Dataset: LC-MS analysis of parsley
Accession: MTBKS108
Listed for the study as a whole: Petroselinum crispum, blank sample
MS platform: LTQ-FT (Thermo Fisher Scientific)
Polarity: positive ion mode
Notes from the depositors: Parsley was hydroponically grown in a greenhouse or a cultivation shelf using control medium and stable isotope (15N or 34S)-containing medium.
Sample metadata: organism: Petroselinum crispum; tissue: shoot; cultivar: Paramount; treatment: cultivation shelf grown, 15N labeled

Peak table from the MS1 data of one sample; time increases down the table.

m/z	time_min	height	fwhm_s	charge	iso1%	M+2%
463.217	41.48	7.7e4	16	-	-	-
465.233	41.54	1.3e5	23	-	-	-
467.249	41.54	1.3e5	19	1	25	-
383.206	41.54	7.8e4	23	-	-	-
609.274	41.54	7.7e4	19	-	-	-
545.225	41.54	5.8e4	19	-	-	-
309.191	41.54	5.2e4	19	-	-	-
484.275	41.54	3.0e4	19	-	-	-
482.259	41.60	1.1e5	19	-	-	-
685.399	41.60	7.5e4	21	-	-	-
389.216	41.60	7.4e4	26	-	-	-
447.222	41.60	4.8e4	19	-	-	-
359.170	41.60	2.9e4	32	-	-	-
605.268	41.60	2.9e4	23	-	-	-
333.190	41.60	2.4e4	15	-	-	-
509.222	41.60	2.2e4	22	-	-	-
547.238	41.65	1.4e5	18	1	26	-
512.235	41.65	4.6e4	14	-	-	-
399.165	41.65	4.0e4	48	-	-	-
352.160	41.65	3.0e4	21	-	-	-
542.243	41.72	1.5e5	18	-	-	-
309.133	41.72	1.1e5	18	-	-	-
425.144	41.72	8.9e4	14	-	-	-
803.284	41.72	8.4e4	14	-	-	-
659.291	41.72	8.2e4	14	-	-	-
499.238	41.72	5.0e4	25	-	-	-
751.248	41.72	4.9e4	15	-	-	-
525.221	41.72	2.4e4	20	-	-	-
349.089	41.77	8.7e4	33	-	-	-
478.228	41.77	5.5e4	20	-	-	-
563.174	41.77	4.3e4	20	-	-	-
346.081	41.77	3.6e4	20	-	-	-
747.088	41.77	3.4e4	197	-	-	-
1120.617	41.77	3.3e4	53	-	-	-
281.138	41.77	2.8e4	15	-	-	-
516.976	41.77	2.1e4	41	-	-	-
670.233	41.83	1.9e5	25	1	39	-
323.206	41.83	1.9e5	20	-	-	-
711.176	41.83	1.6e5	20	1	41	-
781.347	41.83	1.6e5	15	-	-	-
707.126	41.83	1.5e5	28	1	31	-
365.063	41.83	1.3e5	33	1	20	-
325.113	41.83	1.3e5	25	-	-	-
372.165	41.83	1.1e5	28	-	-	-
551.211	41.83	1.0e5	17	-	-	-
472.275	41.83	8.9e4	21	-	-	-
677.164	41.83	8.3e4	25	-	-	-
672.184	41.83	6.8e4	20	2	60	-
680.167	41.83	6.3e4	25	-	-	-
815.261	41.83	5.5e4	17	-	-	-
206.081	41.83	5.3e4	25	-	-	-
750.204	41.83	5.1e4	26	-	-	-
765.216	41.83	5.0e4	20	-	-	-
649.305	41.83	3.5e4	17	-	-	-
204.086	41.83	2.6e4	17	-	-	-
483.075	41.83	2.3e4	36	-	-	-
745.291	41.90	2.0e5	21	1	37	-
762.318	41.90	1.5e5	21	1	39	-
419.191	41.90	1.4e5	21	-	-	-
489.160	41.90	1.4e5	25	-	-	-
608.219	41.90	9.2e4	21	-	-	-
445.133	41.90	8.9e4	30	-	-	-
675.187	41.90	8.4e4	25	-	-	-
383.170	41.90	7.8e4	21	-	-	-
706.120	41.90	7.3e4	28	-	-	-
429.140	41.90	5.6e4	18	-	-	-
411.110	41.90	5.5e4	26	-	-	-
673.219	41.90	5.1e4	32	-	-	-
959.683	41.90	4.9e4	89	-	-	-
799.214	41.90	4.8e4	19	-	-	-
421.045	41.90	4.6e4	33	-	-	-
517.117	41.90	4.4e4	25	-	-	-
464.248	41.90	4.4e4	21	-	-	-
560.322	41.90	4.3e4	78	-	-	-
537.123	41.90	4.3e4	32	-	-	-
1127.644	41.90	3.6e4	32	-	-	-
482.103	41.90	2.8e4	114	-	-	-
518.469	41.90	2.7e4	29	-	-	-
520.463	41.90	2.2e4	119	-	-	-
509.132	41.99	5.9e4	25	-	-	-
844.227	41.99	5.2e4	32	-	-	-
389.180	41.99	2.9e4	20	-	-	-
231.050	41.99	2.8e4	59	-	-	-
609.145	42.07	2.1e5	20	-	-	-
430.134	42.07	1.9e5	29	1	18	-
249.060	42.07	6.7e4	32	-	-	-
425.092	42.07	6.6e4	47	-	-	-
490.228	42.07	4.6e4	29	-	-	-
339.106	42.15	1.1e5	28	-	-	-
443.191	42.23	1.5e5	18	-	-	-
899.244	42.23	1.0e5	18	-	-	-
385.186	42.23	8.5e4	18	-	-	-
553.248	42.23	6.9e4	18	-	-	-
482.258	42.23	6.7e4	23	-	-	-
373.149	42.23	6.1e4	18	-	-	-
390.175	42.23	5.3e4	18	-	-	-
657.270	42.31	1.7e5	27	1	37	-
585.238	42.38	9.9e4	48	1	44	-
651.247	42.38	4.3e4	34	-	-	-
370.244	42.45	1.2e5	17	-	-	-
342.212	42.45	9.6e4	19	-	-	-
513.254	42.53	1.1e5	28	1	20	-
480.244	42.53	8.9e4	39	1	23	-
445.206	42.53	6.4e4	52	-	-	-
697.155	42.53	5.6e4	19	-	-	-
501.174	42.59	5.0e4	19	-	-	-
283.154	42.59	4.3e4	42	-	-	-
731.275	42.59	3.6e4	22	-	-	-
508.273	42.64	2.5e4	39	-	-	-
1281.423	42.70	1.9e5	23	-	-	-
695.248	42.70	6.9e4	35	-	-	-
589.214	42.70	4.1e4	13	-	-	-
563.836	42.70	4.1e4	16	-	-	-
748.643	42.70	3.9e4	113	-	-	-
516.972	42.70	2.8e4	30	-	-	-
520.338	42.70	2.4e4	29	-	-	-
1127.637	42.74	3.5e4	63	-	-	-
481.135	42.74	2.6e4	29	-	-	-
411.129	42.80	1.9e5	19	-	-	-
611.160	42.80	1.9e5	19	-	-	-
393.118	42.80	1.2e5	19	-	-	-
629.146	42.80	9.6e4	16	-	-	-
831.328	42.80	9.6e4	28	1	45	-
369.117	42.80	9.3e4	26	-	-	-
613.171	42.80	6.9e4	27	-	-	-
645.110	42.80	6.8e4	16	-	-	-
699.384	42.80	4.8e4	47	-	-	-
636.249	42.80	4.5e4	22	-	-	-
587.176	42.80	4.1e4	24	-	-	-
321.079	42.80	3.2e4	26	-	-	-
311.127	42.85	1.9e5	19	-	-	-
1093.373	42.85	1.5e5	13	-	-	-
307.102	42.85	1.5e5	34	-	-	-
341.138	42.85	1.5e5	19	-	-	-
323.128	42.85	8.8e4	17	-	-	-
377.180	42.85	6.2e4	19	-	-	-
827.222	42.85	4.9e4	21	-	-	-
614.741	42.85	4.5e4	164	-	-	-
1125.879	42.85	3.5e4	35	-	-	-
480.492	42.85	2.9e4	50	-	-	-
339.092	42.85	2.7e4	35	-	-	-
231.051	42.85	2.0e4	19	-	-	-
699.280	42.90	9.4e4	13	-	-	-
831.318	42.90	8.6e4	47	1	50	-
962.243	42.90	6.3e4	74	-	-	-
522.290	42.90	5.9e4	13	-	-	-
561.192	42.90	5.5e4	85	-	-	-
862.433	42.90	4.6e4	36	-	-	-
518.465	42.90	3.5e4	69	-	-	-
1161.380	42.95	1.1e5	24	1	67	-
964.826	42.95	7.9e4	135	-	-	-
771.400	42.95	7.1e4	30	-	-	-
967.425	42.95	6.0e4	73	-	-	-
692.127	42.95	5.7e4	19	-	-	-
551.140	42.95	4.9e4	30	-	-	-
560.318	42.95	4.8e4	26	-	-	-
271.060	42.95	4.3e4	34	-	-	-
674.484	42.95	4.0e4	26	-	-	-
747.095	42.95	4.0e4	68	-	-	-
691.499	42.95	3.7e4	23	-	-	-
691.544	42.95	2.7e4	19	-	-	-
472.153	43.02	1.3e5	34	-	-	-
441.232	43.02	8.5e4	25	-	-	-
779.210	43.02	5.5e4	25	-	-	-
433.170	43.02	4.4e4	22	-	-	-
551.145	43.02	4.0e4	37	-	-	-
509.107	43.02	3.9e4	26	-	-	-
289.093	43.02	2.9e4	22	-	-	-
488.177	43.09	1.6e5	34	-	-	-
513.253	43.09	1.0e5	27	-	-	-
859.416	43.09	7.2e4	37	-	-	-
585.238	43.17	7.6e4	28	-	-	-
537.325	43.17	3.5e4	51	-	-	-
697.362	43.17	3.2e4	19	-	-	-
473.202	43.26	6.3e4	24	-	-	-
335.206	43.26	3.0e4	19	-	-	-
753.182	43.34	6.8e4	32	-	-	-
475.217	43.42	1.5e5	32	1	28	-
415.159	43.42	1.4e5	32	-	-	-
412.217	43.42	7.1e4	50	-	-	-
687.287	43.42	4.2e4	19	-	-	-
1120.633	43.42	3.6e4	36	-	-	-
511.237	43.42	3.0e4	23	-	-	-
467.248	43.49	1.1e5	26	1	20	-
482.763	43.49	9.0e4	17	-	-	-
434.200	43.49	7.9e4	31	-	-	-
457.242	43.49	6.6e4	26	-	-	-
789.215	43.49	5.9e4	18	-	-	-
399.164	43.49	4.6e4	22	-	-	-
731.266	43.49	4.5e4	26	-	-	-
687.419	43.49	3.5e4	23	-	-	-
452.062	43.49	3.0e4	22	-	-	-
787.208	43.49	2.7e4	36	-	-	-
520.711	43.49	2.4e4	31	-	-	-
713.227	43.56	1.5e5	22	1	37	-
339.106	43.56	1.3e5	26	-	-	-
501.232	43.56	7.6e4	16	-	-	-
605.172	43.56	7.3e4	16	-	-	-
571.259	43.56	5.4e4	16	-	-	-
395.073	43.56	4.3e4	21	-	-	-
